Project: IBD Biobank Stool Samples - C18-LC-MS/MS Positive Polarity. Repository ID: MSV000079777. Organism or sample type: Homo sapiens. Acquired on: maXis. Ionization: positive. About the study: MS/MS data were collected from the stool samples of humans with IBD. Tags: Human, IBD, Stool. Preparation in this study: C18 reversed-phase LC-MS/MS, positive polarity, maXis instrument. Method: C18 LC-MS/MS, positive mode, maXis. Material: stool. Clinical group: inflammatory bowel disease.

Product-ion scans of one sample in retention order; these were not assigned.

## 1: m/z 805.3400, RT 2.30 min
m/z	height
129.1015	56
213.0896	16
226.1160	36
244.1296	52
344.1347	15
355.1618	24
373.1683	19
433.1722	53
434.1761	26
805.3422	100

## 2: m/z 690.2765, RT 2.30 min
m/z	height
187.1063	7
213.0871	11
214.0913	7
230.1139	100
231.0604	7
231.1170	21
269.1260	6
327.0896	6
330.1314	58
385.1723	15

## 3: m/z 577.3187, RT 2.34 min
m/z	height
157.1334	60
159.1131	65
185.1286	97
187.1084	52
207.0975	47
254.1496	98
272.1592	100
325.2225	37
343.2324	39
353.2214	38

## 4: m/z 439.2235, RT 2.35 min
m/z	height
110.0706	100
143.1160	52
199.1068	37
215.1386	96
221.1020	55
227.1027	41
267.1068	45
354.1700	41
356.1440	40
396.1505	32

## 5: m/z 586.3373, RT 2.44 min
m/z	height
110.0696	19
129.1002	28
147.1104	26
185.1645	100
213.1582	44
226.1178	17
284.1183	20
436.7480	26
437.2485	20
480.2604	25

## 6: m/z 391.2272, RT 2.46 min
m/z	height
129.1017	100
130.0863	26
141.1010	38
147.1124	27
157.0962	31
185.0899	25
185.1637	34
216.0946	26
226.1177	41
244.1283	26

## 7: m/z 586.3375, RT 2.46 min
m/z	height
129.1008	52
157.0969	39
185.0896	42
185.1637	100
213.1590	75
216.0974	34
244.1291	33
436.7459	88
437.2465	53
480.2586	48

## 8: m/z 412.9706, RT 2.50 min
m/z	height
110.0705	27
120.0849	20
129.1018	64
136.0750	100
157.0992	33
171.0760	22
183.1086	19
199.1068	27
226.1557	18
293.1162	20

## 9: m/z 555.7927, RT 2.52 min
m/z	height
129.1049	62
166.0601	55
169.1344	28
215.1367	60
227.1022	48
237.1344	100
241.0793	27
251.1478	30
350.2161	27
356.1417	27

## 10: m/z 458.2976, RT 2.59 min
m/z	height
129.0989	30
172.1026	14
197.0982	100
201.1206	18
203.0974	14
214.1244	30
226.1530	18
310.1812	18
345.2201	26
458.2992	90

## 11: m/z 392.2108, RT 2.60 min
m/z	height
110.0679	52
115.0817	35
120.0775	100
129.0983	96
147.1090	60
155.0777	53
197.1233	54
203.0993	46
215.1351	86
220.1183	43

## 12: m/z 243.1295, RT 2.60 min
m/z	height
110.0686	13
115.0516	28
129.1014	20
130.0631	37
132.0780	42
141.0972	12
142.0611	22
157.0775	12
159.0867	16
170.0560	100

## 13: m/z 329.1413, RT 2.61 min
m/z	height
103.0508	14
112.0858	6
116.0674	6
120.0780	100
121.0810	6
129.0983	13
136.0726	19
158.0865	6
165.0491	9
175.0845	6

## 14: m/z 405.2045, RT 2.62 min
m/z	height
110.0681	9
120.0770	20
129.0993	100
130.1020	10
147.1097	9
172.0678	10
222.1182	14
230.1330	11
240.1291	23
405.2044	12

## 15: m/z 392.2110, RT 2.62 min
m/z	height
110.0704	42
120.0781	64
129.0998	100
136.0714	37
155.0802	26
159.0880	37
181.0918	29
197.1235	50
203.0955	33
216.1388	36

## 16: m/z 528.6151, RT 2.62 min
m/z	height
129.0989	75
171.0730	43
199.1057	24
201.1195	25
215.1331	100
226.1490	23
227.0980	23
302.1607	27
321.1114	24
355.1892	24

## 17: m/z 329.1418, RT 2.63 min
m/z	height
103.0522	14
110.0693	12
120.0774	100
129.0991	19
136.0723	12
165.0512	10
197.0967	8
215.1326	9
226.1538	9
229.1508	8

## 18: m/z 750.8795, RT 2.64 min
m/z	height
129.1013	55
203.1019	37
216.1320	36
231.0989	56
276.1531	44
313.1855	52
363.1845	31
453.2762	32
460.2379	100
750.8775	85

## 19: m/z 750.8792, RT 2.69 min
m/z	height
129.1031	100
130.1084	54
203.0993	87
229.1257	55
240.1324	64
276.1570	98
313.1874	61
460.2401	54
686.3691	49
750.8763	60

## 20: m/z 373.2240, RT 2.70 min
m/z	height
110.0699	39
129.1021	97
156.1019	18
183.1130	22
185.0959	18
201.1230	100
222.1190	15
240.1330	36
246.1812	15
249.0888	15

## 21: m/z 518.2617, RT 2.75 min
m/z	height
110.0743	27
129.1047	18
136.0785	12
173.0594	38
183.1167	44
212.1435	28
215.1436	14
229.1242	100
244.1346	23
272.1318	26

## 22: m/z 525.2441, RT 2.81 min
m/z	height
116.0656	48
120.0577	47
129.0952	100
136.0690	87
141.0578	45
141.0956	44
169.1262	64
197.1176	51
227.0965	45
243.1242	51

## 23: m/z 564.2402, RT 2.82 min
m/z	height
120.0746	15
129.0970	11
187.0986	100
188.1008	12
231.1017	16
249.1119	35
250.1159	12
259.0944	10
277.1047	18
288.1442	10

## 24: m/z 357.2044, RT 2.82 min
m/z	height
120.0761	100
129.0968	70
130.0576	26
136.0686	74
147.1071	27
183.1052	25
186.1198	25
213.1147	81
226.1440	26
244.1521	54

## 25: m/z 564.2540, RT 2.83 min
m/z	height
120.0777	14
129.0991	16
166.0566	11
187.1031	100
188.1066	9
231.1081	13
237.1274	10
249.1167	34
277.1117	15
288.1485	11

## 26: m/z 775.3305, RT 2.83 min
m/z	height
171.0718	12
213.0832	11
286.1333	10
302.1278	100
303.1312	12
403.1735	10
454.1826	7
456.1990	17
739.3137	7
775.3276	10

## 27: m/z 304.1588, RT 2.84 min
m/z	height
130.0619	22
132.0768	42
142.0612	18
144.0776	37
146.0562	48
159.0879	100
160.0899	17
170.0555	31
188.0657	89
189.0703	20

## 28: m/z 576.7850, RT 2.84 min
m/z	height
129.0991	100
136.0720	18
185.0888	18
226.1139	21
243.1275	19
276.1473	18
313.1816	27
460.2349	50
483.2066	34
576.7859	20

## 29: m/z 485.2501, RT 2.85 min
m/z	height
120.0766	9
129.0996	21
132.0990	66
141.0642	10
197.1244	72
198.1282	14
201.1209	8
243.1280	100
244.1310	17
245.1813	22

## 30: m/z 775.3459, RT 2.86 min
m/z	height
213.0864	16
286.1418	17
302.1339	100
303.1387	21
326.0960	12
343.1248	11
403.1808	20
454.1900	9
456.2067	21
474.2180	12

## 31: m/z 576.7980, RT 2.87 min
m/z	height
129.1019	100
216.1338	41
276.1561	49
313.1850	55
460.2382	90
461.2443	30
465.2089	25
466.1923	29
483.2162	45
576.7940	26

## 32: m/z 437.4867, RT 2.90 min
m/z	height
110.0706	19
129.1015	98
136.0747	100
185.0902	27
215.1375	50
216.1336	22
240.1329	19
265.1167	38
293.1133	20
313.1892	22

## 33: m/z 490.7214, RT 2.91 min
m/z	height
129.0996	83
136.0730	34
181.0556	28
199.0654	26
217.0760	100
226.1486	72
237.1172	42
245.0709	43
276.1485	50
373.1999	66

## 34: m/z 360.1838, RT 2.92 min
m/z	height
102.0536	17
110.0685	43
116.0677	29
120.0777	85
129.0994	25
201.1182	13
213.1180	100
214.1189	25
217.1295	17
229.1184	13

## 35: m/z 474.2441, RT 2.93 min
m/z	height
129.0992	51
183.1098	52
187.1011	39
201.1192	77
212.0869	62
229.1121	100
230.0703	47
246.1381	43
298.1334	65
344.1368	48

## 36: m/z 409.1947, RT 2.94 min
m/z	height
110.0664	94
111.0697	22
120.0741	46
129.0958	100
165.0460	22
181.1006	57
201.1140	55
209.0935	65
226.1087	23
248.1016	23

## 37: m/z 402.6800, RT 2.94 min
m/z	height
129.0956	49
130.0582	25
130.0802	15
132.0739	37
136.0680	17
142.0581	17
159.0848	53
170.0519	100
202.0732	22
230.0662	32

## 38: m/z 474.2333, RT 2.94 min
m/z	height
129.0964	98
183.1032	59
187.0990	77
201.1128	68
217.0714	57
229.1075	100
230.0663	50
233.1217	85
245.0638	85
344.1288	70

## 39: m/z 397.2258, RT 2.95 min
m/z	height
110.0651	30
116.0648	61
129.0958	47
136.0690	28
141.0957	88
169.0888	100
183.1380	75
187.0993	84
211.1316	85
284.1482	35

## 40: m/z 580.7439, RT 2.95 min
m/z	height
116.0646	100
129.0964	66
195.0672	23
212.0933	48
221.0913	50
229.1397	27
249.0858	62
466.6737	24
473.1737	23
492.1945	25

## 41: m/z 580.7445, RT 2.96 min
m/z	height
110.0669	45
116.0647	91
129.0964	53
201.1154	35
212.0934	72
221.0939	66
249.0873	100
280.1512	32
377.1779	37
409.6579	32

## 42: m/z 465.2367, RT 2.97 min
m/z	height
120.0752	82
129.0959	100
217.1226	26
226.1091	17
226.1442	70
244.1181	17
341.1674	26
363.1704	31
391.7032	20
460.2185	65

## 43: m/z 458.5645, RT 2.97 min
m/z	height
110.0659	32
120.0746	47
127.0431	28
129.0965	100
136.0701	40
173.0874	27
181.0513	32
197.1183	55
199.0627	28
270.0996	26

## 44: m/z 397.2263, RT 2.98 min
m/z	height
110.0663	66
116.0652	72
120.0753	82
129.0971	67
141.0952	100
169.0895	82
183.1407	60
187.1006	69
211.1328	62
284.1453	49

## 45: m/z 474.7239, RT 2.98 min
m/z	height
110.0667	48
120.0759	38
129.0959	77
136.0686	36
169.1246	100
183.1041	44
201.1135	50
217.0730	48
233.1196	44
298.1251	37

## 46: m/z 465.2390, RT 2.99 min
m/z	height
110.0672	17
120.0757	67
129.0964	100
217.1233	35
226.1445	95
245.1175	18
341.1691	28
363.1706	34
391.7073	22
460.2185	56

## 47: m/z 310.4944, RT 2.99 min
m/z	height
103.0497	35
110.0661	8
120.0758	100
121.0786	11
129.0969	76
130.0985	6
156.0690	7
226.1082	7
226.1452	30
227.1478	6

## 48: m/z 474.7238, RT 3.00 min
m/z	height
102.0492	28
110.0664	32
129.0967	100
136.0690	33
169.1266	53
187.0994	29
197.1195	42
201.1149	48
217.0741	36
230.1073	35

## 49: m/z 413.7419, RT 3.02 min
m/z	height
110.0653	48
129.0967	100
169.1249	27
185.0866	25
197.1552	29
201.1140	34
211.1459	23
215.1283	45
253.1527	79
381.2414	22

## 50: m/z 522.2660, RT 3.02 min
m/z	height
129.0956	53
157.0899	30
185.1568	100
201.1130	24
213.1493	48
226.1065	21
244.1190	23
284.1094	26
372.6797	25
373.1810	19

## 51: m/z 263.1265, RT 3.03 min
m/z	height
102.0323	6
103.0491	27
110.0656	4
116.0650	28
117.0687	6
120.0750	100
121.0785	10
129.0957	7
172.0695	6
192.9863	7

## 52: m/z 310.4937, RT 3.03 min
m/z	height
103.0501	27
110.0662	20
120.0750	100
121.0779	13
129.0961	69
130.0986	10
156.0707	12
226.1077	9
226.1451	22
272.1082	8

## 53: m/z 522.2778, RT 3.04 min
m/z	height
129.0986	42
157.0920	21
169.0914	17
185.0869	19
185.1598	100
186.1615	18
213.1541	42
244.1230	27
284.1158	28
372.6882	27

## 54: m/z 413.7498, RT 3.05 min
m/z	height
110.0691	57
115.0818	36
129.0979	85
136.0735	34
159.0870	39
187.1000	32
201.1167	100
215.1326	56
253.1587	50
298.1746	47

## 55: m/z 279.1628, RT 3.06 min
m/z	height
91.0495	3
93.0667	4
103.0515	24
110.0701	4
120.0776	100
121.0803	14
125.1006	3
129.0973	6
136.0722	6
149.0185	6

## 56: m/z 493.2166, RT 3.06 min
m/z	height
116.0681	30
120.0771	45
129.0991	17
217.1126	37
227.0989	19
231.1075	25
249.1171	100
250.1189	26
277.1111	21
360.1458	15

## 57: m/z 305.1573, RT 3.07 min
m/z	height
120.0777	21
128.1037	8
129.0985	100
139.0833	10
173.1241	40
184.1013	19
209.0866	25
226.1122	20
244.1216	9
294.1742	9

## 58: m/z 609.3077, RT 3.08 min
m/z	height
129.0984	100
173.1227	78
184.1017	20
201.1173	23
209.0878	26
226.1124	70
244.1220	90
294.1719	57
316.1423	17
609.3080	59

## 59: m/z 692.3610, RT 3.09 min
m/z	height
129.0988	27
141.0988	36
169.0928	79
213.0819	35
240.1286	100
241.0760	41
259.0871	24
342.1204	93
360.1300	38
413.1545	44

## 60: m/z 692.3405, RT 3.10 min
m/z	height
141.0943	34
169.0874	79
195.0656	26
213.0754	26
240.1207	60
241.0682	30
241.1224	20
342.1100	100
413.1438	36
479.2343	19

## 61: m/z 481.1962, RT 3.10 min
m/z	height
103.0486	14
110.0644	52
120.0738	100
129.0958	14
130.0421	26
147.0684	15
195.0767	32
201.1110	16
225.0863	18
235.0962	15

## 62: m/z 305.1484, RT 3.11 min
m/z	height
120.0734	21
121.0755	9
129.0950	100
173.1186	35
184.0976	15
209.0793	19
213.0921	9
226.1057	16
244.1143	11
288.0960	13

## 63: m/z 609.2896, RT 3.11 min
m/z	height
110.0665	37
129.0950	100
169.0867	32
173.1193	53
209.0816	28
226.1049	67
244.1152	45
294.1634	24
409.1877	34
609.2863	32

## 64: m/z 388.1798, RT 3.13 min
m/z	height
116.0631	47
120.0736	61
129.0939	100
167.1087	40
185.1165	26
186.1111	45
205.0839	25
213.1106	80
249.1070	28
297.1397	23

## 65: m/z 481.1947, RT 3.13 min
m/z	height
110.0645	60
120.0737	100
129.0948	53
130.0436	27
132.0717	19
136.0669	47
147.0679	27
195.0756	32
201.1137	25
235.0959	27

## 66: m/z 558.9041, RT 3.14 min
m/z	height
102.0494	49
110.0644	77
129.0948	100
130.0422	52
146.0546	77
147.0666	48
174.0485	34
213.0764	32
260.1408	33
266.1439	47

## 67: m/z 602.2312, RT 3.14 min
m/z	height
181.0494	16
183.0997	17
199.0963	58
227.0896	100
243.1181	56
245.0612	17
261.1285	17
324.0984	16
340.1658	21
358.1761	62

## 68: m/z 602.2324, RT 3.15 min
m/z	height
129.0939	15
199.0951	58
217.0676	18
227.0900	100
228.0925	15
243.1201	36
245.0641	24
324.1002	15
358.1765	70
359.1772	23

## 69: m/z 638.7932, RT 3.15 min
m/z	height
166.0770	26
185.0824	28
213.1116	100
231.0832	74
259.0782	45
310.1597	78
312.1023	33
319.6662	30
368.1910	34
474.2422	27

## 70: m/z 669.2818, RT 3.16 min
m/z	height
129.0949	22
167.0719	17
184.0965	31
212.0903	100
230.0660	17
280.1470	18
325.1675	45
440.2236	18
441.1467	32
554.2228	32

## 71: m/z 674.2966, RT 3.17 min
m/z	height
129.0945	38
183.1014	45
187.0600	44
201.1121	59
203.0905	51
229.1053	45
231.0826	65
244.0782	100
268.1128	43
315.1111	55

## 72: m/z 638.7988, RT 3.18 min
m/z	height
129.0947	26
166.0791	26
213.0759	36
213.1130	100
231.0852	41
241.0694	45
259.0788	61
310.1609	68
312.1033	21
319.6711	22

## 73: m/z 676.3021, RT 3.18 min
m/z	height
129.0961	98
187.0635	44
201.1124	43
203.0929	100
230.1014	49
231.0851	81
240.1201	43
244.0805	87
258.0936	45
315.1125	60

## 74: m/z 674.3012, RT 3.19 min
m/z	height
129.0956	87
185.0802	44
187.0618	44
201.1124	58
203.0907	100
231.0874	49
240.0835	39
240.1216	49
244.0791	81
258.0943	42

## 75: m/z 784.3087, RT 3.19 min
m/z	height
184.0992	23
212.0934	100
325.1709	67
345.0848	43
440.2289	35
511.1503	22
539.1454	32
556.1703	30
652.2252	31
669.2505	77

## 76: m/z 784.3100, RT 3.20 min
m/z	height
212.0920	100
325.1707	40
345.0871	36
423.2018	24
440.2271	23
442.1355	22
539.1488	24
556.1721	35
669.2502	64
670.2548	37

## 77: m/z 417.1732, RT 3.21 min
m/z	height
110.0658	43
120.0750	100
121.0779	13
129.0962	17
187.1354	19
195.0779	20
197.0936	14
201.1137	19
225.0870	22
371.1495	15

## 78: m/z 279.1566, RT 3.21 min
m/z	height
103.0504	22
110.0686	12
120.0751	100
121.0793	13
129.0958	11
142.0262	8
159.0844	12
166.0798	15
205.0934	9
235.1089	9

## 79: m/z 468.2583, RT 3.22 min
m/z	height
116.0649	37
120.0747	11
129.0955	16
141.0949	57
157.1252	22
169.0887	100
185.1203	10
187.0986	48
240.1257	10
284.1454	48

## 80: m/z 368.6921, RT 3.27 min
m/z	height
120.0771	23
129.1000	40
130.0627	35
132.0791	70
136.0728	30
144.0772	51
159.0892	100
160.0913	20
162.0529	34
170.0571	35

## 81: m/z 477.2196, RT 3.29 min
m/z	height
110.0643	13
120.0725	12
129.0956	12
176.0712	8
201.1126	12
221.0906	69
222.0943	11
249.0843	100
250.0879	11
362.1631	12

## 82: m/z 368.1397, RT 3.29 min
m/z	height
129.0949	10
130.0579	29
132.0732	36
136.0686	10
142.0574	8
144.0729	36
159.0828	100
160.0840	16
162.0471	16
170.0513	26

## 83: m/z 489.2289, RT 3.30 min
m/z	height
129.0957	83
181.0514	30
183.1018	29
197.1169	52
201.1127	87
215.1266	51
217.0703	61
229.1055	91
243.1196	100
245.0632	57

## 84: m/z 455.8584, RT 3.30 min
m/z	height
116.0650	36
129.0947	100
136.0675	100
141.0947	55
143.1109	54
159.0817	51
169.0868	53
187.0978	54
195.0668	31
215.1285	49

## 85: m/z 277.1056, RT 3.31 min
m/z	height
103.0496	16
107.0438	3
120.0753	100
121.0774	16
149.0157	5
158.0875	3
166.0787	22
186.0809	8
231.1017	4
234.1216	5

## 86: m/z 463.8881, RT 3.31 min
m/z	height
110.0657	100
120.0749	38
129.0953	44
199.0986	24
215.1282	91
216.0892	25
221.0935	25
227.0927	30
356.1308	23
454.2202	37

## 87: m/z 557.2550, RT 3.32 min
m/z	height
112.0830	20
120.0756	20
129.0970	100
136.0692	84
187.0988	31
193.0878	31
197.1185	26
201.1111	19
215.1276	79
243.1215	25

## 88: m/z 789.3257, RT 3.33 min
m/z	height
213.0770	25
244.0799	13
245.0664	31
286.1288	12
315.1140	28
316.1360	100
317.1381	14
456.1904	14
658.2393	14
789.3251	25

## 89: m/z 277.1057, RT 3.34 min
m/z	height
103.0490	13
104.0516	4
110.0680	3
120.0752	100
121.0781	11
129.0947	4
131.0444	3
149.0538	4
166.0779	16
186.0836	6

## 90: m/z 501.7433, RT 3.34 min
m/z	height
120.0740	40
129.0959	91
130.0438	65
147.0695	100
169.1242	39
186.1145	47
197.1189	42
215.1273	47
294.1700	36
440.2299	75

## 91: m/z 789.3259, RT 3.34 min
m/z	height
217.0719	34
244.0813	57
245.0651	100
315.1146	61
316.1354	41
343.1451	37
344.1308	33
446.2044	34
587.2043	65
789.3268	42

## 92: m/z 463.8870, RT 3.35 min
m/z	height
110.0655	73
120.0754	55
129.0963	100
136.0693	45
166.0805	51
182.0716	32
186.1145	47
215.1280	58
221.0903	33
231.0982	35

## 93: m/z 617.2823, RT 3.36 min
m/z	height
129.0952	35
183.1022	18
215.0916	46
226.1050	24
229.1064	57
244.1148	20
272.1095	100
325.1684	31
343.1787	45
401.1435	20

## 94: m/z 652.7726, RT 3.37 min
m/z	height
120.0754	34
129.0944	100
147.1030	35
209.0788	21
213.0738	27
226.1058	62
244.1154	24
258.1295	26
344.1072	21
652.7759	23

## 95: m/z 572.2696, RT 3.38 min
m/z	height
129.0586	35
129.0941	100
136.0685	55
185.0809	36
203.0905	56
216.1235	57
227.0990	41
230.1010	40
258.1324	44
442.2035	33

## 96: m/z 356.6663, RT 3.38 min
m/z	height
110.0650	100
115.0435	17
143.1099	26
157.0523	49
175.0614	15
181.0993	22
192.0653	15
209.0908	22
213.1114	23
269.1469	36

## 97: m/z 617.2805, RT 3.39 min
m/z	height
129.0948	27
183.1030	19
215.0909	35
229.1055	41
244.1157	17
272.1089	100
273.1111	18
325.1695	17
343.1766	28
371.1721	19

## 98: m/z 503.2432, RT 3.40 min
m/z	height
102.0494	19
110.0651	17
120.0740	19
129.0948	40
132.0946	34
197.1170	51
215.1273	88
231.0858	17
243.1206	100
244.1233	21

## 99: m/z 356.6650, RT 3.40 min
m/z	height
110.0647	100
120.0737	43
129.0953	30
143.1101	19
157.0524	40
175.0621	25
181.0980	17
209.0913	17
213.1103	49
269.1464	23

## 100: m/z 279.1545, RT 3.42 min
m/z	height
103.0485	18
104.0512	2
120.0744	100
121.0774	12

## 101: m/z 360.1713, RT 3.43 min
m/z	height
98.0546	2
103.0479	4
116.0639	20
120.0739	56
121.0759	4
213.1110	100
214.1133	9
217.1216	22
245.1128	5

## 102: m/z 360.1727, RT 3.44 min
m/z	height
103.0478	5
116.0641	22
120.0743	70
121.0767	5
201.1136	5
213.1117	100
214.1149	12
217.1216	21
218.1245	2
245.1144	7

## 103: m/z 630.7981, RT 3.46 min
m/z	height
129.0962	40
169.0862	45
195.0656	39
213.0747	43
213.1116	84
231.0858	84
241.0686	60
259.0776	68
310.1584	100
342.1100	50

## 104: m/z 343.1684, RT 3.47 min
m/z	height
110.0651	32
120.0738	56
129.0957	82
130.0763	29
136.0689	34
143.1106	29
145.0855	27
176.1133	30
187.1354	100
229.1382	94

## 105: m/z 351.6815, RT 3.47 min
m/z	height
110.0649	12
120.0743	9
129.0952	30
130.0579	15
132.0734	30
142.0572	12
159.0829	36
170.0507	100
171.0542	10
186.1145	19

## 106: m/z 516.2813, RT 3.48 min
m/z	height
129.0959	24
130.0421	27
136.0680	8
147.0682	32
173.1187	100
174.1211	9
201.1115	31
216.1204	16
246.1303	14
254.1351	8

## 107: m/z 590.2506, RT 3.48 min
m/z	height
116.0635	10
129.0946	6
199.0962	7
213.1118	100
214.1134	13
231.0992	6
249.1102	20
259.0943	7
277.1029	8
314.1528	6

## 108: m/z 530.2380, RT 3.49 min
m/z	height
110.0650	66
116.0644	54
120.0742	59
129.0950	44
136.0673	48
213.1111	100
257.1259	45
268.1242	33
285.1199	28
530.2419	56

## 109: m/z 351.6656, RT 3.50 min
m/z	height
110.0601	20
120.0685	15
129.0889	36
130.0521	18
132.0679	45
142.0515	12
159.0757	42
170.0429	100
171.0456	14
186.1052	18

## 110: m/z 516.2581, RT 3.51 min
m/z	height
110.0608	26
120.0690	39
129.0893	40
130.0354	45
136.0611	40
147.0621	58
171.0989	20
173.1110	100
201.1012	47
246.1214	26

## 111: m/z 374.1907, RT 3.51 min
m/z	height
102.0452	13
110.0604	28
120.0677	16
129.0898	15
132.0884	12
141.0521	12
170.1011	13
197.1090	59
215.1173	100
245.1600	10

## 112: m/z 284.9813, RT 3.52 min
m/z	height
92.0368	19
93.0377	3
108.0293	100
109.0317	7
110.0555	3
129.9985	17
131.9953	4
155.9894	100
156.9917	10
157.9863	3

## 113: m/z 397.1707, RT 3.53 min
m/z	height
120.0633	100
129.0824	52
130.0683	38
147.0920	44
171.0878	48
181.0721	49
207.0843	55
248.1262	82
282.1043	42
349.1589	34

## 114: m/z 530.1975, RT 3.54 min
m/z	height
110.0550	16
112.0698	14
116.0533	22
120.0637	48
213.0939	13
240.1105	24
251.0785	17
263.1009	18
268.1010	47
530.1981	100

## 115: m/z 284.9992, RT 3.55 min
m/z	height
92.0420	11
93.0446	2
108.0360	100
109.0384	5
130.0068	10
132.0039	3
155.9993	77
157.0016	8
157.9940	4

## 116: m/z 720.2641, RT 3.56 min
m/z	height
199.0932	41
227.0846	69
263.0805	33
280.1085	32
341.1174	38
342.1019	48
441.1609	18
506.1842	100
507.1880	37
555.1945	14

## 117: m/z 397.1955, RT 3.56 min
m/z	height
110.0625	100
120.0715	29
129.0921	31
130.0752	27
143.1059	30
147.1001	26
157.0483	37
181.0924	29
209.0874	47
223.1364	28

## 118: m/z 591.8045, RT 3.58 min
m/z	height
110.0702	24
129.1016	13
136.0726	15
157.0592	14
203.0639	20
209.0992	17
260.0847	29
306.9993	100
308.0012	16
308.9974	31
